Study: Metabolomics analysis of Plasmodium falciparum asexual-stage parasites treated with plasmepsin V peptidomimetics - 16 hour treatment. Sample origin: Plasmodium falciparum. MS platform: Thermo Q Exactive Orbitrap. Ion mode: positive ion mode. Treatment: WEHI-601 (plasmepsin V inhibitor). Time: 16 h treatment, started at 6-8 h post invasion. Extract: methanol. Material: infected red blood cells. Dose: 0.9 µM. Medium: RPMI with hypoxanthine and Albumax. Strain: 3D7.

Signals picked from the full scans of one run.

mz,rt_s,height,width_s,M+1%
380.874,201,4.7e5,212,-
234.077,210,4.7e5,10,-
880.503,215,4.9e5,16,-
798.526,215,4.8e5,12,-
603.532,215,4.3e5,15,-
856.505,216,1.4e6,15,51
766.556,216,1.3e6,8,48
862.552,216,4.7e5,12,54
860.537,217,1.1e6,13,44
794.586,217,9.7e5,9,45
878.487,217,6.2e5,15,47
836.540,218,5.5e6,12,45
834.524,218,4.6e6,13,50
810.525,218,2.4e6,13,53
788.541,218,2.0e6,13,44
792.571,218,1.5e6,10,42
858.520,218,1.5e6,13,50
786.526,218,6.5e5,10,40
692.520,218,5.1e5,13,48
812.542,218,1.4e7,13,50
838.556,218,4.7e6,12,48
790.556,218,2.7e6,14,47
840.571,218,2.2e6,12,43
832.508,218,9.6e5,12,47
904.588,218,8.0e5,12,58
882.517,218,5.1e5,14,-
762.524,219,8.0e5,12,52
90.282,219,7.9e5,12,-
784.510,219,6.5e5,11,52
605.547,220,4.4e5,11,36
577.516,221,5.4e5,15,-
686.569,221,5.4e5,7,62
638.570,222,3.6e6,8,43
612.555,222,3.6e6,8,41
636.554,222,2.3e6,8,47
640.585,222,1.8e6,8,43
662.569,222,1.2e6,8,52
658.539,222,7.3e5,7,-
688.584,222,5.0e5,6,40
660.555,223,1.8e6,8,43
634.539,223,1.7e6,8,47
610.539,223,1.3e6,8,42
632.523,223,6.9e5,8,44
646.613,223,6.3e5,9,52
86.951,223,5.4e5,6,-
538.519,223,4.3e5,6,39
950.799,224,8.5e5,10,56
429.372,224,7.1e5,15,44
794.605,225,1.2e6,16,-
776.552,225,8.0e5,19,-
648.627,225,6.5e5,10,-
806.567,227,5.4e6,22,56
836.612,227,3.3e6,16,52
834.598,227,2.8e6,16,47
813.615,227,2.3e6,18,41
796.618,227,8.3e5,26,-
832.580,227,7.8e5,16,-
791.625,227,7.6e5,22,-
87.735,227,6.0e5,6,-
89.842,227,5.9e5,5,-
816.641,227,4.9e5,12,-
770.608,227,4.9e5,8,-
87.287,227,4.7e5,6,-
810.597,229,1.3e7,19,47
740.519,229,2.8e6,27,52
87.400,229,2.0e6,7,-
87.623,229,1.3e6,7,-
87.176,229,1.2e6,7,-
753.560,229,1.2e6,24,53
87.511,229,9.3e5,7,-
738.503,229,7.9e5,20,56
90.066,229,7.2e5,10,-
786.598,229,3.4e7,21,46
784.582,229,2.1e7,21,46
808.582,229,1.1e7,19,47
812.612,229,5.7e6,19,-
768.542,229,2.6e6,15,43
772.579,229,1.6e6,20,52
750.540,229,1.6e6,25,46
778.574,229,1.1e6,25,57
724.526,229,1.1e6,22,47
796.580,229,8.4e5,10,-
89.842,229,7.1e5,4,-
798.597,229,5.8e5,10,-
833.585,229,5.8e5,11,-
746.611,229,5.8e5,13,-
788.612,230,2.5e7,27,44
782.566,230,2.1e7,23,49
728.557,230,4.9e5,18,-
760.723,230,4.7e5,9,-
780.547,231,5.4e6,23,44
752.556,231,2.7e6,25,-
742.528,231,1.6e6,27,50
716.517,231,1.5e6,27,41
747.571,231,9.7e5,16,-
744.594,231,9.1e5,31,63
804.549,231,9.0e5,23,-
87.735,231,6.3e5,5,-
830.563,231,5.2e5,21,-
732.552,232,4.1e6,25,-
756.550,232,3.1e6,20,50
87.399,232,1.9e6,8,-
87.623,232,1.5e6,9,-
706.536,232,1.2e6,28,56
87.511,232,9.7e5,13,-
764.518,232,9.5e5,18,62
760.582,233,8.6e7,27,46
758.567,233,4.9e7,24,47
734.568,233,1.5e7,35,42
774.598,233,3.0e6,27,44
766.528,233,2.4e6,26,48
86.952,233,1.4e6,16,-
87.176,233,1.2e6,14,-
720.544,233,1.2e6,26,31
788.553,233,7.1e5,14,-
87.063,233,6.4e5,21,-
794.566,233,6.2e5,9,-
89.842,233,6.0e5,9,-
730.579,233,5.7e5,6,-
718.534,234,3.3e6,38,46
744.549,234,1.4e6,24,-
805.553,234,4.4e5,19,-
746.560,235,2.2e6,32,-
748.577,236,8.8e5,23,-
770.563,236,6.7e5,26,-
645.105,236,5.4e5,6,-
745.552,237,7.7e5,28,-
628.395,237,7.1e5,4,-
666.086,237,6.8e5,18,-
685.328,237,6.7e5,13,-
698.138,237,4.7e5,6,-
640.804,237,4.4e5,7,-
641.849,238,5.9e5,5,-
733.556,239,1.9e6,28,-
649.809,239,9.8e5,5,-
667.319,239,9.2e5,14,-
627.496,239,6.1e5,11,-
676.025,239,5.5e5,5,-
632.099,239,5.4e5,8,-
640.905,240,8.3e5,15,-
670.978,240,7.5e5,20,-
632.305,240,7.5e5,6,-
675.869,240,5.9e5,12,-
695.325,240,4.9e5,7,-
279.159,240,4.4e5,18,-
267.171,240,8.0e5,14,-
671.822,240,7.6e5,9,-
695.214,240,7.0e5,11,-
620.392,240,6.6e5,8,-
729.790,240,6.0e5,14,-
618.890,240,5.6e5,15,-
648.317,240,5.3e5,4,-
693.935,240,5.2e5,5,-
671.521,240,5.2e5,6,-
641.626,240,4.8e5,7,-
616.392,240,4.4e5,12,-
705.109,240,4.3e5,7,-
654.112,241,1.2e6,5,-
675.759,241,8.3e5,6,-
623.394,241,7.3e5,8,-
749.135,241,7.1e5,4,-
690.656,241,6.4e5,10,-
729.680,241,5.2e5,5,-
90.409,241,4.3e5,9,-
811.668,242,2.2e6,51,47
636.503,242,9.6e5,14,-
654.413,242,9.1e5,9,-
649.709,242,8.7e5,26,-
667.122,242,8.5e5,7,-
690.552,242,8.5e5,23,-
651.300,242,7.5e5,13,-
705.219,242,7.2e5,4,-
662.816,242,6.6e5,7,-
648.409,242,6.3e5,18,-
651.408,242,6.2e5,11,101
700.550,242,6.0e5,6,-
641.303,242,5.8e5,15,-
624.395,242,5.8e5,5,-
661.195,242,5.7e5,9,-
685.540,242,5.5e5,7,116
661.306,242,5.3e5,10,-
695.436,242,5.1e5,16,-
668.513,242,5.0e5,10,-
671.199,242,4.9e5,10,-
791.119,242,4.5e5,7,-
651.522,242,4.4e5,12,-
790.994,242,4.3e5,7,-
715.004,242,4.2e5,5,-
785.652,243,1.2e6,51,-
667.421,243,1.0e6,11,-
658.616,243,9.1e5,9,-
680.427,243,8.0e5,6,114
693.837,243,7.3e5,6,-
700.442,243,6.6e5,11,-
695.659,243,6.0e5,8,-
757.972,243,5.8e5,13,-
627.796,243,4.9e5,18,-
627.997,243,4.6e5,8,-
658.316,243,4.5e5,16,-
695.549,244,1.2e6,6,-
